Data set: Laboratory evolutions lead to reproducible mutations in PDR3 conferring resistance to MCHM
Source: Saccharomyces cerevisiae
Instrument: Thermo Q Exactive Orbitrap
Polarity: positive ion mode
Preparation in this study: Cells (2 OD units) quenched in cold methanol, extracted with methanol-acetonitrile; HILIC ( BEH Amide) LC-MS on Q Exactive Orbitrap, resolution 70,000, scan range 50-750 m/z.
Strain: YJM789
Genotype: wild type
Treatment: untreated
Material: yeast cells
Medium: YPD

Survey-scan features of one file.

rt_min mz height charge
2.39 252.663 1.6e5 -
2.39 230.150 1.1e5 -
2.39 128.144 8.1e4 -
2.40 399.193 1.0e6 2
2.40 453.720 9.0e5 2
2.40 139.575 8.9e5 -
2.40 547.269 6.8e5 2
2.40 448.168 5.6e5 -
2.40 441.702 5.2e5 2
2.40 135.582 5.1e5 -
2.40 662.275 4.4e5 -
2.40 319.645 4.2e5 -
2.40 115.069 4.2e5 -
2.40 213.124 2.6e5 -
2.40 464.711 2.5e5 -
2.40 249.674 2.2e5 -
2.40 320.789 1.7e5 -
2.40 141.091 1.2e5 -
2.40 83.039 1.1e5 -
2.40 259.154 9.1e4 -
2.40 127.087 8.3e4 -
2.42 287.077 9.8e5 -
2.42 212.140 8.3e5 -
2.42 469.715 7.3e5 2
2.42 219.134 3.3e5 -
2.42 102.079 3.1e5 -
2.42 610.781 2.9e5 -
2.42 138.495 1.7e5 -
2.42 621.773 1.4e5 -
2.42 63.045 1.3e5 -
2.42 431.189 1.3e5 -
2.42 165.983 1.2e5 -
2.42 276.181 9.8e4 -
2.42 534.217 9.4e4 -
2.42 109.524 8.9e4 -
2.43 434.196 7.4e5 -
2.43 336.228 5.7e5 -
2.43 505.731 5.5e5 2
2.43 558.253 5.5e5 -
2.43 402.199 5.4e5 -
2.43 235.671 5.0e5 2
2.43 168.082 4.7e5 1
2.43 243.091 4.6e5 -
2.43 173.202 4.4e5 -
2.43 197.092 4.2e5 -
2.43 586.272 4.0e5 -
2.43 335.156 3.6e5 -
2.43 342.156 3.5e5 -
2.43 243.027 2.4e5 -
2.43 191.626 2.3e5 -
2.43 602.242 2.2e5 -
2.43 234.947 2.0e5 -
2.43 178.991 1.7e5 -
2.43 225.124 1.7e5 -
2.43 401.287 1.2e5 -
2.43 110.024 1.0e5 -
2.44 247.140 1.3e6 -
2.44 61.042 3.9e5 -
2.44 201.148 3.5e5 -
2.44 229.658 3.3e5 -
2.44 261.037 2.9e5 -
2.44 204.137 2.3e5 -
2.44 182.962 2.2e5 -
2.44 221.994 2.0e5 -
2.44 144.587 1.9e5 -
2.44 582.823 1.8e5 -
2.44 533.254 1.6e5 -
2.44 151.086 1.6e5 -
2.44 275.974 1.5e5 -
2.44 114.559 1.3e5 -
2.44 260.002 1.1e5 -
2.44 460.092 9.7e4 -
2.44 95.045 7.6e4 -
2.46 182.093 1.4e6 -
2.46 140.011 1.4e6 -
2.46 279.128 1.2e6 1
2.46 112.041 1.0e6 -
2.46 170.093 9.1e5 -
2.46 374.689 9.0e5 -
2.46 134.027 4.8e5 -
2.46 203.139 4.7e5 -
2.46 152.071 4.3e5 -
2.46 373.281 3.6e5 -
2.46 224.988 3.5e5 -
2.46 242.666 3.4e5 -
2.46 392.185 3.2e5 -
2.46 245.125 3.1e5 -
2.46 124.074 2.6e5 -
2.46 225.016 2.1e5 -
2.46 127.039 2.1e5 -
2.46 359.193 1.7e5 -
2.46 132.050 1.3e5 -
2.46 171.006 1.2e5 -
2.47 132.555 1.8e6 -
2.47 436.691 1.5e6 2
2.47 95.084 9.0e5 -
2.47 72.081 7.9e5 -
2.47 252.133 6.8e5 -
2.47 215.655 5.5e5 -
2.47 65.074 5.2e5 -
2.47 364.172 3.6e5 -
2.47 496.762 3.5e5 -
2.47 140.068 3.3e5 -
2.47 224.624 3.0e5 -
2.47 618.779 2.5e5 -
2.47 205.119 1.9e5 -
2.47 264.181 1.7e5 -
2.47 102.533 1.4e5 -
2.47 234.178 1.4e5 -
2.48 161.129 1.7e6 -
2.48 228.663 1.2e6 -
2.48 461.717 6.2e5 2
2.48 184.619 5.2e5 -
2.48 241.658 5.0e5 -
2.48 259.140 4.4e5 -
2.48 258.661 4.0e5 -
2.48 695.378 3.4e5 -
2.48 204.124 2.9e5 -
2.48 290.160 2.1e5 -
2.48 152.995 1.3e5 -
2.50 89.507 1.9e6 -
2.50 208.647 1.7e6 -
2.50 147.594 1.6e6 -
2.50 123.079 1.6e6 -
2.50 81.045 1.2e6 -
2.50 294.181 1.0e6 -
2.50 347.168 1.0e6 -
2.50 244.658 9.8e5 -
2.50 221.642 9.8e5 -
2.50 145.577 9.7e5 -
2.50 131.574 9.6e5 -
2.50 193.132 9.1e5 -
2.50 178.059 8.5e5 -
2.50 230.660 8.0e5 -
2.50 170.603 7.7e5 -
2.50 257.174 7.6e5 -
2.50 112.018 7.6e5 -
2.50 134.559 7.2e5 -
2.50 359.265 6.9e5 -
2.50 237.650 6.7e5 -
2.50 120.081 5.1e5 -
2.50 212.121 4.8e5 -
2.50 251.653 4.4e5 -
2.50 54.035 4.3e5 -
2.50 140.082 4.3e5 -
2.50 262.140 3.6e5 -
2.50 261.650 3.6e5 -
2.50 127.123 3.4e5 -
2.50 214.228 2.3e5 -
2.50 130.522 2.2e5 -
2.50 138.582 2.2e5 -
2.51 107.600 1.6e6 -
2.51 163.595 1.2e6 -
2.51 82.053 1.2e6 -
2.51 128.113 1.2e6 -
2.51 214.051 1.1e6 -
2.51 121.603 9.7e5 -
2.51 165.119 8.9e5 -
2.51 86.097 8.3e5 -
2.51 301.669 7.4e5 2
2.51 256.002 5.9e5 -
2.51 172.121 5.7e5 -
2.51 199.114 5.5e5 -
2.51 95.061 5.1e5 -
2.51 220.629 4.9e5 -
2.51 136.056 4.7e5 -
2.51 384.108 4.4e5 -
2.51 176.563 4.2e5 -
2.51 181.108 4.0e5 -
2.51 243.656 3.4e5 -
2.51 290.146 3.3e5 -
2.51 83.072 3.1e5 -
2.51 326.182 2.7e5 -
2.51 138.066 2.7e5 -
2.51 109.523 2.0e5 -
2.51 257.653 1.8e5 -
2.52 523.343 1.4e6 -
2.52 168.077 1.3e6 -
2.52 88.562 1.3e6 -
2.52 59.049 1.1e6 -
2.52 263.174 1.1e6 -
2.52 109.076 1.0e6 -
2.52 207.640 8.8e5 -
2.52 145.107 8.2e5 -
2.52 73.064 7.8e5 -
2.52 447.198 7.3e5 -
2.52 65.560 7.1e5 -
2.52 146.129 6.4e5 -
2.52 157.108 6.3e5 -
2.52 97.069 6.1e5 -
2.52 201.639 6.1e5 -
2.52 86.073 5.6e5 -
2.52 371.213 5.2e5 -
2.52 87.080 5.2e5 -
2.52 88.061 4.8e5 -
2.52 357.249 4.2e5 -
2.52 345.250 3.0e5 -
2.52 208.635 2.0e5 -
2.54 222.614 1.7e6 -
2.54 106.087 1.2e6 -
2.54 60.056 8.6e5 -
2.54 205.073 4.5e5 -
2.54 193.630 4.2e5 -
2.54 129.592 3.6e5 -
2.54 131.129 3.4e5 -
2.54 275.044 3.4e5 -
2.54 444.220 2.3e5 -
2.54 84.067 1.5e5 -
2.55 345.225 1.6e6 -
2.55 81.521 8.3e5 -
2.55 74.024 7.3e5 -
2.55 111.056 3.5e5 -
2.55 185.608 2.9e5 -
2.56 131.104 1.9e6 -
2.56 230.621 1.9e6 2
2.56 156.150 1.8e6 -
2.56 166.121 8.2e5 -
2.56 263.635 7.8e5 -
2.56 229.653 4.6e5 -
2.56 419.192 4.2e5 -
2.56 212.116 4.0e5 -
2.56 327.190 3.8e5 -
2.56 460.234 3.7e5 -
2.56 417.245 2.5e5 -
2.56 243.650 2.0e5 -
2.56 103.070 1.8e5 -
2.56 103.579 1.7e5 -
2.58 67.055 1.8e6 -
2.58 450.251 1.7e6 2
2.58 257.161 1.6e6 2
2.58 128.077 1.5e6 -
2.58 72.073 1.3e6 -
2.58 114.595 1.1e6 -
2.58 101.108 1.0e6 -
2.58 408.199 7.5e5 -
2.58 209.127 7.1e5 -
2.58 95.072 6.5e5 -
2.58 127.069 6.2e5 -
2.58 192.106 5.5e5 -
2.58 51.560 5.2e5 -
2.58 179.626 4.6e5 -
2.58 275.071 4.2e5 -
2.58 447.227 3.8e5 -
2.58 74.559 3.0e5 -
2.58 513.315 2.8e5 -
2.58 235.170 2.7e5 -
2.58 389.251 2.4e5 -
2.58 272.092 2.2e5 -
2.58 414.271 2.2e5 -
2.58 82.066 1.8e5 -
2.59 181.095 1.7e6 -
2.59 195.603 1.0e6 -
2.59 317.219 9.9e5 -
2.59 247.038 6.1e5 -
2.59 391.186 5.9e5 -
2.59 195.129 5.0e5 -
2.59 361.183 4.7e5 -
2.59 92.586 4.5e5 -
2.59 115.586 4.2e5 -
2.59 347.138 3.5e5 -
2.59 158.111 3.3e5 -
2.59 316.127 2.5e5 -
2.59 243.102 1.6e5 -
2.59 251.186 1.3e5 -
2.60 314.674 8.7e5 -
2.60 223.626 7.9e5 -
2.60 130.082 5.5e5 -
2.60 137.091 5.0e5 -
2.60 472.708 4.7e5 2
2.60 134.094 4.7e5 -
2.60 156.587 4.5e5 -
2.60 236.642 3.9e5 -
2.60 361.245 3.8e5 -
2.60 446.243 3.3e5 -
2.60 383.720 3.1e5 -
2.60 138.099 3.0e5 -
2.60 547.400 2.9e5 -
2.60 568.837 2.4e5 -
2.60 243.145 1.8e5 -
2.62 238.609 1.7e6 -
2.62 181.126 1.4e6 -
2.62 224.606 1.4e6 -
2.62 100.592 7.2e5 -
2.62 170.093 3.9e5 -
2.62 499.299 2.8e5 -
2.62 178.071 2.5e5 -
2.62 262.173 1.9e5 -
2.62 60.082 1.5e5 -
2.62 275.258 1.3e5 -
2.63 121.069 8.6e5 -
2.63 338.183 7.1e5 -
2.63 171.113 2.7e5 -
2.63 312.167 2.4e5 -
2.63 459.600 2.1e5 -
2.63 239.149 2.0e5 -
2.63 462.194 1.4e5 -
2.64 166.108 1.9e6 2
2.64 308.687 1.8e6 2
2.64 202.598 1.1e6 -
2.64 331.209 9.4e5 -
2.64 231.601 9.2e5 2
2.64 169.595 6.1e5 -
2.64 250.153 5.2e5 -
2.64 416.196 4.4e5 -
2.64 253.117 4.1e5 -
2.64 241.130 4.1e5 -
2.64 200.632 4.0e5 -
2.64 249.619 3.7e5 -
2.64 283.140 2.0e5 -
2.64 63.045 1.6e5 -
2.66 292.625 1.2e6 2
2.66 411.235 9.8e5 -
2.66 83.058 8.6e5 -
2.66 242.562 7.9e5 -
2.66 343.185 6.0e5 -
2.66 724.410 5.7e5 -
2.66 223.640 1.9e5 -
2.66 260.172 1.7e5 -
2.67 144.108 1.9e6 -
2.67 556.321 1.5e6 1
2.67 717.889 1.3e6 2
2.67 301.667 1.2e6 -
2.67 124.096 1.1e6 -
2.67 310.177 9.7e5 -
2.67 117.139 9.6e5 -
2.67 160.084 9.3e5 -
2.67 143.100 9.2e5 -
2.67 528.315 8.3e5 -
2.67 337.198 7.0e5 -
2.67 222.645 6.6e5 -
2.67 123.088 5.2e5 -
2.67 202.119 4.9e5 -
2.67 178.600 4.1e5 -
2.67 124.087 3.5e5 -
2.67 389.239 3.4e5 -
2.67 230.642 3.0e5 -
2.67 237.637 2.9e5 -
2.67 144.610 2.8e5 -
2.67 335.643 2.8e5 -
2.67 250.166 2.7e5 -
2.67 214.119 2.6e5 -
2.67 180.598 2.5e5 -
2.67 132.589 2.5e5 -
2.67 418.266 2.4e5 -
2.67 136.076 2.4e5 -
2.67 364.342 1.9e5 -
2.67 256.176 1.8e5 -
2.68 155.592 1.2e6 -
2.68 249.145 9.2e5 2
2.68 438.738 9.0e5 2
2.68 319.162 8.5e5 -
2.68 209.637 6.6e5 -
2.68 223.634 6.5e5 -
2.68 176.105 5.3e5 -
2.68 553.766 5.3e5 -
2.68 337.172 4.5e5 -
2.68 133.061 4.1e5 -
2.68 397.220 4.1e5 -
2.68 266.148 4.1e5 -
2.68 207.111 2.9e5 -
2.68 403.231 2.6e5 -
2.68 181.628 2.1e5 -
2.68 237.158 2.0e5 -
2.70 363.711 1.1e6 2
2.70 271.104 1.0e6 -
2.70 243.158 9.0e5 -
2.70 379.694 8.4e5 -
2.70 221.109 5.9e5 -
2.70 236.648 5.7e5 -
2.70 252.637 5.5e5 -
2.70 188.121 5.5e5 -
2.70 361.701 4.0e5 -
2.70 177.102 3.2e5 -
2.70 472.288 2.8e5 -
2.70 655.378 2.8e5 -
2.70 305.154 2.6e5 -
2.70 375.236 2.5e5 -
2.70 100.076 1.6e5 -
2.71 188.116 1.9e6 2
2.71 222.614 1.2e6 -
2.71 279.666 9.8e5 -
2.71 324.172 9.3e5 -
2.71 303.203 8.8e5 -
2.71 192.598 8.4e5 -
2.71 237.619 8.4e5 -
2.71 181.108 6.1e5 -
2.71 232.603 5.7e5 -
2.71 644.337 5.7e5 -
2.71 146.081 5.7e5 -
2.71 584.341 4.2e5 -
2.71 199.624 3.7e5 -
2.71 375.224 3.6e5 -
2.71 246.616 3.3e5 -
2.71 235.142 2.4e5 -
2.71 208.635 2.2e5 -
2.71 129.536 1.5e5 -
2.72 347.229 1.0e6 -
2.72 601.789 9.5e5 2
2.72 324.154 9.2e5 -
2.72 432.245 9.1e5 -
